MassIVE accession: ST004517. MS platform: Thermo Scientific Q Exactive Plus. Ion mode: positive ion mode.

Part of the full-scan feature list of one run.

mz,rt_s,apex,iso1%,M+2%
473.619,576,6.7e5,67,-
329.102,577,5.2e5,-,-
480.956,578,5.9e5,-,-
475.280,578,4.0e5,79,-
569.351,579,3.4e6,56,-
88.076,579,2.2e6,-,-
560.837,579,1.2e6,52,-
552.324,579,5.6e5,56,-
753.471,580,1.8e6,74,-
554.327,580,6.2e5,54,-
744.958,580,5.7e5,69,-
517.670,580,5.2e5,85,-
695.348,581,5.8e5,39,-
492.635,581,1.6e6,66,-
486.959,581,1.5e6,74,-
481.284,581,1.1e6,67,-
738.448,581,6.2e5,75,-
682.328,581,4.8e5,31,-
488.294,582,7.0e5,73,-
489.955,582,4.4e5,66,-
495.631,583,6.4e5,-,-
570.309,583,4.3e5,27,-
88.076,584,2.2e6,-,-
775.484,584,1.6e6,79,-
343.192,584,4.9e5,28,-
591.364,585,2.9e6,60,-
582.850,585,1.1e6,58,-
574.337,585,5.7e5,57,-
507.310,585,1.5e6,77,-
501.634,585,1.4e6,72,-
495.960,585,1.1e6,67,-
760.461,585,5.3e5,70,-
576.341,586,5.1e5,64,-
190.086,587,1.1e6,12,-
502.970,587,8.2e5,72,-
510.307,587,6.5e5,-,-
130.065,587,4.6e5,-,-
504.631,587,4.1e5,74,-
756.401,588,3.7e6,39,9
739.375,588,5.0e5,38,-
797.497,589,1.0e6,79,-
782.474,589,4.8e5,71,-
613.377,590,2.2e6,62,-
521.985,590,1.5e6,67,-
516.310,590,1.4e6,79,-
510.635,590,9.6e5,78,-
604.864,590,8.1e5,60,-
596.351,590,5.2e5,45,-
517.645,591,6.7e5,76,-
524.982,591,5.2e5,-,-
819.510,592,1.1e6,80,-
365.205,592,7.9e5,36,-
598.354,592,5.1e5,53,-
535.325,593,3.4e6,81,-
409.231,593,4.8e5,39,-
373.274,593,7.2e5,29,-
371.258,593,6.3e5,30,-
542.336,594,3.8e6,78,-
530.985,594,1.4e6,77,-
536.661,594,1.4e6,77,-
525.310,594,1.1e6,82,-
442.316,594,9.8e5,24,-
434.257,594,7.2e5,24,-
389.269,594,5.0e5,24,-
361.186,594,4.3e5,-,-
800.427,595,3.2e6,40,11
635.390,595,2.0e6,63,-
532.320,595,8.4e5,70,-
626.877,595,7.7e5,58,-
429.605,595,5.8e5,72,-
539.657,595,5.2e5,-,-
550.000,596,3.5e6,83,-
841.523,596,8.1e5,86,-
293.196,597,5.1e5,20,-
620.366,597,4.7e5,71,-
770.380,597,4.0e5,37,-
557.012,598,3.5e6,80,-
551.336,598,1.4e6,83,-
546.995,598,7.2e5,16,35
545.660,598,1.2e6,82,-
539.986,598,1.0e6,75,-
554.333,599,4.4e5,-,-
564.676,600,3.2e6,86,-
407.279,600,2.1e6,26,-
657.403,600,1.5e6,69,-
444.280,600,1.4e6,66,-
387.218,600,1.1e6,39,-
863.537,600,8.2e5,79,-
428.016,600,6.4e5,39,-
423.759,600,6.3e5,40,-
648.890,600,5.6e5,68,-
547.330,600,5.5e5,-,-
432.272,600,4.7e5,32,-
440.786,600,4.7e5,35,-
424.010,600,4.5e5,-,-
476.213,600,4.3e5,-,-
378.704,600,4.3e5,38,-
438.605,600,4.1e5,51,-
428.267,600,4.0e5,-,-
441.036,600,3.9e5,-,-
571.687,602,3.7e6,76,-
431.244,602,3.1e6,43,-
844.453,602,2.2e6,46,13
560.336,602,1.6e6,65,-
566.012,602,1.5e6,75,-
422.731,602,1.4e6,37,-
554.661,602,9.4e5,95,-
414.217,602,8.1e5,47,-
561.671,602,7.2e5,76,-
642.380,602,4.2e5,78,-
585.027,603,3.8e6,88,-
579.352,603,2.9e6,86,-
451.792,603,1.0e6,44,-
434.766,603,9.6e5,47,-
439.023,603,8.7e5,48,-
452.043,603,8.6e5,-,-
439.273,603,8.4e5,-,-
447.536,603,6.5e5,40,-
443.530,603,6.1e5,18,-
305.186,603,5.2e5,22,-
885.550,603,4.8e5,101,-
447.787,603,4.7e5,-,-
435.017,604,8.6e5,-,-
443.279,604,7.7e5,56,-
470.229,604,4.5e5,-,-
458.956,605,2.0e6,63,-
367.269,605,1.2e6,19,-
679.416,605,1.1e6,63,-
442.317,605,6.2e5,-,-
453.280,605,5.0e5,73,-
447.605,605,4.0e5,61,-
670.903,605,3.9e5,68,-
586.363,606,3.6e6,89,-
384.296,606,2.0e6,18,-
580.687,606,1.4e6,91,-
575.012,606,1.1e6,102,-
569.337,606,9.9e5,86,-
409.231,606,1.4e6,48,-
576.346,606,7.0e5,87,-
463.551,606,5.6e5,-,-
583.683,606,4.4e5,-,-
462.799,607,3.1e6,47,-
605.378,607,3.1e6,86,-
599.703,607,3.0e6,91,-
463.050,607,2.9e6,-,-
594.027,607,2.5e6,86,-
444.744,607,2.4e6,41,-
450.029,607,1.4e6,50,-
445.772,607,1.4e6,45,-
436.231,607,1.3e6,40,-
450.280,607,1.3e6,8,-
446.023,607,1.3e6,10,-
458.542,607,1.1e6,52,-
454.536,607,1.1e6,-,-
454.285,607,1.1e6,54,-
888.480,607,1.1e6,48,13
458.793,607,1.0e6,-,-
293.186,607,6.5e5,18,-
907.563,607,5.4e5,94,-
400.718,607,5.2e5,47,-
355.263,608,2.0e6,26,-
601.038,609,3.0e6,97,-
473.631,609,2.0e6,64,-
595.364,609,1.2e6,86,-
589.687,609,1.1e6,78,-
701.430,609,7.5e5,66,-
467.956,609,5.6e5,-,-
462.280,609,4.9e5,62,-
520.239,609,4.5e5,24,-
398.275,609,3.9e5,18,-
584.013,610,8.5e5,87,-
591.022,610,6.7e5,99,-
614.378,610,2.6e6,90,-
620.054,610,2.5e6,94,-
608.702,610,2.0e6,86,-
461.036,610,1.9e6,45,-
469.549,610,1.8e6,49,-
456.779,610,1.6e6,53,-
465.292,610,1.6e6,45,-
465.543,610,1.6e6,-,-
469.800,610,1.6e6,-,-
457.030,610,1.5e6,16,-
461.286,610,1.5e6,-,-
474.558,610,9.9e5,-,-
472.245,610,4.9e5,-,-
929.577,610,4.4e5,91,-
506.307,610,4.3e5,-,-
466.045,610,4.1e5,-,-
615.713,612,2.5e6,99,-
610.038,612,8.6e5,90,-
466.294,612,6.8e5,46,-
598.688,612,5.7e5,118,-
466.757,613,2.4e6,50,-
458.244,613,1.3e6,48,-
604.362,613,8.4e5,99,-
466.545,613,6.3e5,-,-
488.307,614,2.1e6,73,-
629.053,614,2.0e6,83,-
634.729,614,2.0e6,96,-
476.299,614,1.9e6,52,-
472.293,614,1.8e6,-,-
480.806,614,1.8e6,-,-
480.555,614,1.8e6,49,-
472.042,614,1.7e6,51,-
467.785,614,1.7e6,54,-
623.378,614,1.6e6,85,-
431.244,614,1.5e6,40,-
476.549,614,1.5e6,-,-
468.036,614,1.5e6,-,-
485.564,614,1.2e6,-,-
607.313,614,8.2e5,41,-
932.506,614,7.0e5,59,18
422.731,614,6.8e5,38,-
482.631,614,6.6e5,67,-
605.697,614,6.4e5,84,-
723.443,614,5.8e5,64,-
481.308,614,5.2e5,-,-
476.956,614,4.4e5,-,-
951.590,614,4.1e5,109,-
414.217,614,3.9e5,-,-
477.051,614,3.8e5,-,-
375.202,614,8.0e5,20,-
376.233,614,4.6e5,-,-
630.389,615,2.0e6,97,-
624.713,615,7.7e5,93,-
119.086,615,7.5e5,-,-
460.247,615,5.1e5,43,-
613.363,615,5.0e5,81,-
477.551,616,8.2e5,-,-
477.302,616,8.0e5,60,-
619.038,616,7.0e5,93,-
655.080,617,2.8e6,105,-
373.274,617,2.5e6,28,-
483.049,617,2.4e6,51,-
483.299,617,2.4e6,17,-
491.562,617,2.4e6,58,-
478.792,617,2.3e6,62,-
487.305,617,2.2e6,57,-
491.813,617,2.1e6,-,-
479.043,617,2.1e6,-,-
487.556,617,1.9e6,-,-
643.729,617,1.8e6,85,-
649.404,617,1.6e6,95,-
638.053,617,1.4e6,93,-
496.571,617,1.3e6,-,-
497.306,617,7.7e5,80,-
620.372,617,5.9e5,70,-
492.315,617,5.8e5,-,-
483.801,617,5.4e5,74,-
488.057,617,5.0e5,-,-
467.337,617,4.8e5,-,-
355.263,617,4.6e5,-,-
479.545,617,4.5e5,-,-
502.982,618,2.0e6,76,-
491.631,618,5.1e5,73,-
374.181,618,4.8e5,-,-
485.955,618,4.1e5,72,-
488.770,618,2.5e6,48,-
645.064,618,1.6e6,104,-
480.257,618,1.3e6,45,-
976.532,618,5.4e5,47,-
633.713,618,4.7e5,123,-
475.537,618,4.2e5,70,-
669.755,619,2.5e6,95,-
502.568,619,2.5e6,55,-
494.055,619,2.5e6,47,-
502.819,619,2.4e6,64,-
489.798,619,2.2e6,55,-
490.049,619,2.1e6,32,-
453.257,619,1.6e6,43,-
507.577,619,1.6e6,-,-
488.558,619,1.2e6,-,-
664.079,619,1.1e6,94,-
652.729,619,9.3e5,86,-
488.808,619,7.9e5,-,-
444.744,619,7.4e5,46,-
494.807,619,4.9e5,-,-
628.039,619,4.7e5,81,-
471.280,619,4.7e5,50,-
484.050,619,4.6e5,53,-
475.788,619,4.2e5,-,-
436.231,619,4.1e5,51,-
498.312,620,2.2e6,51,-
494.306,620,2.2e6,-,-
498.562,620,2.0e6,-,-
658.404,620,1.1e6,102,-
452.312,620,5.8e5,24,-
382.280,620,5.4e5,21,-
499.064,620,5.0e5,-,-
995.616,620,5.0e5,89,-
635.048,620,4.8e5,96,-
492.966,620,4.6e5,-,-
482.260,621,7.0e5,50,-
506.306,621,6.0e5,75,-
517.657,622,1.7e6,73,-
499.313,622,1.5e6,53,-
659.739,622,1.1e6,110,-
511.982,622,7.4e5,-,-
654.064,622,4.8e5,95,-
482.538,622,4.7e5,-,-
491.051,622,4.6e5,-,-
482.287,622,4.0e5,49,-
500.066,622,3.8e5,-,-
513.575,622,2.6e6,63,-
505.061,622,2.5e6,60,-
509.569,622,2.4e6,-,-
505.312,622,2.4e6,-,-
509.318,622,2.4e6,61,-
513.825,622,2.3e6,-,-
500.805,622,2.2e6,54,-
684.430,622,2.1e6,87,-
501.056,622,2.0e6,-,-
518.583,622,1.7e6,-,-
499.564,622,1.6e6,-,-
678.755,622,8.8e5,103,-
673.079,622,8.8e5,101,-
514.327,622,7.0e5,-,-
510.071,622,6.5e5,-,-
667.404,622,6.5e5,104,-
486.794,622,5.9e5,-,-
501.558,622,5.7e5,-,-
495.307,622,5.7e5,-,-
486.544,622,5.4e5,53,-
505.814,622,5.1e5,-,-
649.723,623,4.0e5,95,-
510.783,624,2.4e6,46,-
502.270,624,1.2e6,61,-
674.415,624,8.8e5,97,-
507.642,624,4.4e5,71,-
510.320,625,1.9e6,51,-
510.570,625,1.8e6,-,-
532.667,625,1.5e6,-,-
526.657,625,7.4e5,72,-
497.550,625,7.1e5,54,-
506.063,625,6.9e5,50,-
533.001,625,6.9e5,-,-
493.293,625,6.1e5,47,-
501.807,625,5.9e5,50,-
520.982,625,5.8e5,-,-
493.544,625,5.4e5,-,-
497.801,625,5.4e5,-,-
502.058,625,5.4e5,-,-
506.314,625,5.3e5,-,-
511.072,625,4.5e5,-,-
668.739,625,4.1e5,75,-
516.068,626,2.7e6,59,-
516.319,626,2.6e6,-,-
524.581,626,2.5e6,64,-
520.575,626,2.4e6,-,-
512.062,626,2.3e6,-,-
524.832,626,2.3e6,-,-
520.324,626,2.2e6,66,-
511.811,626,2.2e6,63,-
529.590,626,1.7e6,-,-
699.105,626,1.4e6,101,-
475.772,626,8.9e5,29,-
693.430,626,6.9e5,93,-
521.077,626,6.8e5,-,-
516.820,626,6.6e5,-,-
512.564,626,6.3e5,-,-
525.334,626,6.3e5,-,-
687.755,626,5.9e5,110,-
253.144,626,5.6e5,-,-
458.244,626,5.0e5,46,-
682.079,626,4.7e5,121,-
504.273,626,8.0e5,48,-
420.259,626,4.0e5,30,-
535.588,628,2.9e6,54,-
527.325,628,2.6e6,-,-
527.074,628,2.5e6,61,-
535.839,628,2.4e6,-,-
531.582,628,2.3e6,-,-
531.331,628,2.2e6,67,-
521.577,628,2.2e6,-,-
522.818,628,2.1e6,68,-
523.069,628,2.1e6,33,-
540.596,628,2.0e6,-,-
521.327,628,2.0e6,65,-
713.781,628,1.5e6,101,-
524.283,628,1.1e6,60,-
517.070,628,7.3e5,46,-
508.808,628,7.3e5,15,-
527.827,628,7.1e5,-,-
536.340,628,7.1e5,-,-
517.321,628,7.0e5,-,-
508.557,628,6.9e5,60,-
512.813,628,6.8e5,49,-
689.090,628,6.7e5,106,-
375.108,628,6.5e5,17,-
513.064,628,6.4e5,-,-
532.084,628,6.4e5,-,-
522.079,628,6.1e5,-,-
504.551,628,5.4e5,-,-
504.301,628,4.9e5,47,-
708.106,628,4.8e5,120,-
522.315,628,4.6e5,64,-
702.430,628,4.6e5,105,-
532.796,629,2.2e6,53,-
532.333,629,2.2e6,65,-
547.008,629,1.8e6,101,-
